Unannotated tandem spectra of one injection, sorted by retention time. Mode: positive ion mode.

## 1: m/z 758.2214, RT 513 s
DOMINANT, above 20% of base peak: 758.2227 | INTERMEDIATE, 5-20%: 184.0724, 281.0506, 503.1072, 429.0890, 341.0173, 355.0695, 415.0356 | MINOR, below 5%: 299.0612, 221.0832, 359.0280, 147.0644, 326.9651, 207.0320

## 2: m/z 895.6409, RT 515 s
DOMINANT, above 20% of base peak: 895.6409, 837.6822 | INTERMEDIATE, 5-20%: 778.6071 | MINOR, below 5%: 654.6137, 835.7300, 810.5977, 184.0724, 835.6711, 851.7075

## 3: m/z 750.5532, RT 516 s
DOMINANT, above 20% of base peak: 750.5604 | INTERMEDIATE, 5-20%: 88.1124, 310.3097 | MINOR, below 5%: 184.0746, 651.6477, 645.6404, 733.6432, 102.1295, 521.4666, 626.5913, 549.4866, 361.2693, 748.1609, 705.5063

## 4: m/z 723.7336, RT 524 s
DOMINANT, above 20% of base peak: 723.7323, 663.4564, 88.1128 | INTERMEDIATE, 5-20%: 706.5081, 618.6198, 664.4708, 663.5692, 607.3922, 369.3528, 636.6336, 355.1865, 495.2619 | MINOR, below 5%: 370.3579, 551.3250

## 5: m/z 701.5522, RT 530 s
DOMINANT, above 20% of base peak: 701.5472 | INTERMEDIATE, 5-20%: 333.2029, 184.0720 | MINOR, below 5%: 687.5535, 431.2855, 659.6246, 641.6363, 581.5410, 401.3169, 669.6429

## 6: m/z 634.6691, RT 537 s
DOMINANT, above 20% of base peak: 264.2677, 265.2714, 616.6363, 266.2775, 268.2997 | INTERMEDIATE, 5-20%: 283.2821, 282.2787, 368.3878, 604.6307, 284.2884, 252.2668, 253.2717, 286.3131 | MINOR, below 5%: 369.3913

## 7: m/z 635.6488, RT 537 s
DOMINANT, above 20% of base peak: 635.6484 | INTERMEDIATE, 5-20%: 617.6415, 266.2780, 265.2713 | MINOR, below 5%: 268.2996, 267.2853, 264.2678, 269.3030, 283.2811, 284.2860, 369.3881, 368.3851, 633.5916, 286.3091

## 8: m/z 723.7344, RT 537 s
DOMINANT, above 20% of base peak: 663.4557, 632.6282, 706.5023, 664.4761, 551.3258, 495.2625, 698.6461, 650.6400, 398.2750, 399.2675, 74.0969, 706.5815, 607.3968, 580.3552

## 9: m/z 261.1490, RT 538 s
DOMINANT, above 20% of base peak: 98.9753, 99.9784, 159.0318, 140.0002, 160.0359 | INTERMEDIATE, 5-20%: 141.0034, 160.0017, 201.0107, 201.0653, 177.0430, 242.9720, 116.9848, 243.2100, 158.9957

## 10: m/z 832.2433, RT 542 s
DOMINANT, above 20% of base peak: 832.2397, 355.0684, 773.5088, 184.0719 | INTERMEDIATE, 5-20%: 649.5148, 772.6161, 281.0497, 429.0875 | MINOR, below 5%: 221.0845, 503.1060, 341.0163, 185.0752, 601.5217, 577.1241

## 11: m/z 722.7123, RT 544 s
DOMINANT, above 20% of base peak: 722.7149, 398.2774, 397.2739, 425.3623, 369.3497, 463.3755, 575.5024, 561.4860 | INTERMEDIATE, 5-20%: 603.5306, 423.3450, 451.3770, 549.4803, 477.3921, 547.4679

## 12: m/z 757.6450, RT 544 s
DOMINANT, above 20% of base peak: 757.6450, 184.0725 | INTERMEDIATE, 5-20%: 697.4722 | MINOR, below 5%: 675.6390, 59.0624, 576.5049, 699.6258, 698.4866, 185.0758, 576.5222, 550.4929, 484.3713, 237.2382, 739.6589

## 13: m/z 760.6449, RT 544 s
DOMINANT, above 20% of base peak: 184.0726, 760.6401, 465.3939 | INTERMEDIATE, 5-20%: 599.5038, 463.3781, 573.4877, 743.6181, 461.3623, 487.3779, 489.3924, 571.4726 | MINOR, below 5%: 185.0756, 261.2209

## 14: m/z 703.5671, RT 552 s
DOMINANT, above 20% of base peak: 703.5669 | INTERMEDIATE, 5-20%: 184.0721, 615.4741 | MINOR, below 5%: 685.5573, 335.2198, 614.4704, 632.4764, 247.1293, 700.6597, 422.3288, 686.5653, 701.3365, 603.4704, 344.2628

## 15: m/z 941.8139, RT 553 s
DOMINANT, above 20% of base peak: 184.0719, 685.5660, 895.7319 | INTERMEDIATE, 5-20%: 924.7539, 685.4726, 906.7538 | MINOR, below 5%: 613.4743

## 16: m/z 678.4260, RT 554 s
DOMINANT, above 20% of base peak: 643.6370, 660.6646 | INTERMEDIATE, 5-20%: 642.6413, 292.2990, 362.3578, 641.6321, 361.3543

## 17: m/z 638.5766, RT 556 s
DOMINANT, above 20% of base peak: 620.6606, 268.3014, 269.3043, 638.5693, 369.3927 | INTERMEDIATE, 5-20%: 270.3088, 368.3932, 621.6122, 311.2980, 370.3927, 287.3177, 283.2623, 288.3137, 636.5346

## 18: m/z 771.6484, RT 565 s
DOMINANT, above 20% of base peak: 771.6484 | INTERMEDIATE, 5-20%: 599.4993, 493.4234 | MINOR, below 5%: 489.3943, 753.6433, 727.5647, 543.4392, 515.4042, 261.2199, 685.5525, 317.2061, 184.0731, 545.4529, 229.1808

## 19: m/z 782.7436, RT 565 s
DOMINANT, above 20% of base peak: 184.0726, 782.7388, 723.4925, 551.5046 | INTERMEDIATE, 5-20%: 599.5007, 264.2679, 523.4724, 502.5003, 780.0555, 88.1127, 577.5222 | MINOR, below 5%: 146.9812, 780.1233, 765.6752

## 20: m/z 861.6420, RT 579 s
DOMINANT, above 20% of base peak: 861.6457 | INTERMEDIATE, 5-20%: 550.4900, 549.4858, 844.7087 | MINOR, below 5%: 576.5025, 602.5213, 689.5279, 604.5370, 578.5218, 88.1119, 575.4982, 574.4941, 588.4746, 705.5267

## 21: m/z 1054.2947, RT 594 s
DOMINANT, above 20% of base peak: 1054.2982 | INTERMEDIATE, 5-20%: 355.0689, 429.0901, 503.1076, 281.0493 | MINOR, below 5%: 341.0132, 221.0829, 369.1190, 889.7267, 823.6757, 1037.2830, 577.1326, 578.5249, 889.6699

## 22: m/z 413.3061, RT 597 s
DOMINANT, above 20% of base peak: 143.0155, 413.3083 | INTERMEDIATE, 5-20%: 55.0198, 301.1395, 197.0806, 115.0217, 89.0053, 161.0248 | MINOR, below 5%: 171.0008, 237.1096, 161.1327

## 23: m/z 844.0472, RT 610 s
DOMINANT, above 20% of base peak: 577.5173, 549.4826, 547.4722, 571.4694, 827.7167, 523.4705, 573.4909, 545.4539, 537.4799, 509.4546, 184.0732, 599.5035, 575.4947 | INTERMEDIATE, 5-20%: 313.2729

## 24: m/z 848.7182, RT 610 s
DOMINANT, above 20% of base peak: 575.4968, 574.4922, 551.4959, 550.4924, 577.5112, 576.5074, 549.4836, 831.7361, 603.5269, 548.4762, 573.4881 | INTERMEDIATE, 5-20%: 602.5231, 552.5073, 553.5110

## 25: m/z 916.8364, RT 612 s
DOMINANT, above 20% of base peak: 916.8410 | INTERMEDIATE, 5-20%: 88.1129, 612.6060, 901.7259, 605.5484, 264.2679 | MINOR, below 5%: 603.5303, 898.8599, 899.7680, 636.6279, 856.7542, 601.5219, 262.2508, 577.5189

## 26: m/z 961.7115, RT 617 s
DOMINANT, above 20% of base peak: 961.6987, 903.7418 | INTERMEDIATE, 5-20%: 603.5391, 649.5217, 627.5363 | MINOR, below 5%: 601.5183, 926.7939, 625.5225, 827.7061, 879.7354, 944.8044, 948.7807

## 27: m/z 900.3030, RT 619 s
DOMINANT, above 20% of base peak: 578.5222, 579.5255, 883.7667, 577.5164, 601.5127, 627.5256, 626.5219, 600.5063, 603.5276 | INTERMEDIATE, 5-20%: 576.5065, 599.5004, 602.5214, 604.5361, 605.5408

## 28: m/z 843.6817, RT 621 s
DOMINANT, above 20% of base peak: 843.6828, 587.5942, 264.2672 | INTERMEDIATE, 5-20%: 827.7100, 265.2709, 586.5892 | MINOR, below 5%: 236.2361, 615.6238, 565.5164, 825.7391, 571.4703, 587.5009, 549.4797, 573.4838

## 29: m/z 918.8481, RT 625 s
DOMINANT, above 20% of base peak: 614.8961, 613.8925 | INTERMEDIATE, 5-20%: 615.8989, 612.8859 | MINOR, below 5%: 614.6242, 264.2679

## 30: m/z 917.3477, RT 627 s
DOMINANT, above 20% of base peak: 917.3459, 612.8857, 613.8923 | INTERMEDIATE, 5-20%: 611.8777, 614.8939

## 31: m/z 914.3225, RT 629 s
DOMINANT, above 20% of base peak: 914.3250, 905.7536, 615.5341, 601.5189, 617.5488, 610.8713, 897.7883, 634.6498, 609.8651, 611.8785 | INTERMEDIATE, 5-20%: 896.8744, 627.5355, 632.6338, 591.5358

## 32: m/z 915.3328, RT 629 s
DOMINANT, above 20% of base peak: 915.3327, 611.8782, 610.8722, 612.8843 | INTERMEDIATE, 5-20%: 616.5372, 618.5524, 602.5197, 615.5326, 617.5475, 601.5181, 898.7919, 613.8875, 897.8826, 635.6517

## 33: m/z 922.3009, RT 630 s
DOMINANT, above 20% of base peak: 922.3016 | MINOR, below 5%: 577.5172, 88.1119, 601.5159, 919.7351, 633.8634, 919.3059, 591.5386, 905.7548, 640.5990, 575.5029, 919.9064, 612.8937, 623.5055

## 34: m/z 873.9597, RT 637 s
DOMINANT, above 20% of base peak: 601.5184, 575.5022, 577.5171, 576.5056, 600.5038, 856.7460, 603.5344, 591.5338 | INTERMEDIATE, 5-20%: 574.4885, 617.6291, 857.7603, 578.5223, 599.5006, 602.5172

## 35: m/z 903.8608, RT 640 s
DOMINANT, above 20% of base peak: 604.5371, 602.5221, 603.5338, 606.5529, 601.5185, 605.5495 | INTERMEDIATE, 5-20%: 886.7933, 630.5534, 578.5216, 629.5497, 577.5186 | MINOR, below 5%: 580.5377, 608.5670

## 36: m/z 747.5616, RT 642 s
DOMINANT, above 20% of base peak: 747.5571, 369.3491 | INTERMEDIATE, 5-20%: 319.1933, 379.2137, 337.2050 | MINOR, below 5%: 161.1308, 273.2590, 606.5585, 147.1172, 233.2255, 135.1166, 184.0707, 175.1471, 243.2116

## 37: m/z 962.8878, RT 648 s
DOMINANT, above 20% of base peak: 102.1282, 959.8059 | INTERMEDIATE, 5-20%: 605.5457, 577.5212, 945.8085, 579.5269, 706.7088 | MINOR, below 5%: 100.1111, 102.0929, 927.7946, 944.9233, 636.5986, 74.0994

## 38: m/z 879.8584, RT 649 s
DOMINANT, above 20% of base peak: 606.5519, 578.5206, 580.5355, 577.5173, 605.5485, 579.5322 | MINOR, below 5%: 862.7919

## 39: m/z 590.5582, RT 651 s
DOMINANT, above 20% of base peak: 590.5535, 573.3936 | INTERMEDIATE, 5-20%: 133.0848, 247.2021 | MINOR, below 5%: 69.0727, 136.1210, 441.3218, 121.1009

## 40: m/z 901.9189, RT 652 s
DOMINANT, above 20% of base peak: 602.5208, 603.5340, 604.5371, 601.5176, 578.5236, 884.7781, 577.5210 | INTERMEDIATE, 5-20%: 605.5457, 628.5363, 619.5639, 600.5103, 599.4999, 631.5546, 606.5530

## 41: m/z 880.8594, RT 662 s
DOMINANT, above 20% of base peak: 579.5347, 607.5659 | INTERMEDIATE, 5-20%: 551.5021

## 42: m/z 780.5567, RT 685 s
DOMINANT, above 20% of base peak: 780.5518 | INTERMEDIATE, 5-20%: 721.4782, 597.4827 | MINOR, below 5%: 575.5066, 184.0717, 745.6220, 146.9799, 523.4765, 495.4561, 491.3494, 620.7980

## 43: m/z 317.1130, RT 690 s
DOMINANT, above 20% of base peak: 317.1157 | INTERMEDIATE, 5-20%: 256.9648, 258.2466 | MINOR, below 5%: 299.2379, 258.9921, 80.9486, 257.0119, 98.9736

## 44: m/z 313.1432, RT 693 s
DOMINANT, above 20% of base peak: 149.0218, 91.0539, 313.1420, 205.0844 | INTERMEDIATE, 5-20%: 210.9273, 226.9866, 253.2159 | MINOR, below 5%: 105.0283, 269.0326

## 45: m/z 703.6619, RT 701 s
DOMINANT, above 20% of base peak: 703.6595 | INTERMEDIATE, 5-20%: 184.0722 | MINOR, below 5%: 685.5630, 701.3841, 523.8950, 265.2525

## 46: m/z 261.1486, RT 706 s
DOMINANT, above 20% of base peak: 98.9754, 140.0007, 159.0332, 141.0040, 160.0358 | INTERMEDIATE, 5-20%: 201.0624, 99.9780, 158.9953, 159.9989, 140.9613, 178.0446, 242.9697, 200.0577, 116.9855

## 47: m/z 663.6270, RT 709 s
DOMINANT, above 20% of base peak: 663.6260, 495.2641, 607.3897, 551.3271 | INTERMEDIATE, 5-20%: 439.2018, 526.8975 | MINOR, below 5%: 383.1392, 543.9255, 544.9101, 603.9746, 542.9268, 327.0743

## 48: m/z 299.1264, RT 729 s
DOMINANT, above 20% of base peak: 187.0000, 130.9377, 299.1282, 243.0626 | INTERMEDIATE, 5-20%: 135.0019, 238.9319, 96.9507, 59.0625, 153.0118, 281.2459, 80.9489, 180.9781 | MINOR, below 5%: 256.9444, 57.0712

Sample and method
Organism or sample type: Homo sapiens
Preparation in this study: Serum lipid extraction.
This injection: method: LC-QTOF positive mode; material: serum; clinical group: secondary progressive multiple sclerosis
Study: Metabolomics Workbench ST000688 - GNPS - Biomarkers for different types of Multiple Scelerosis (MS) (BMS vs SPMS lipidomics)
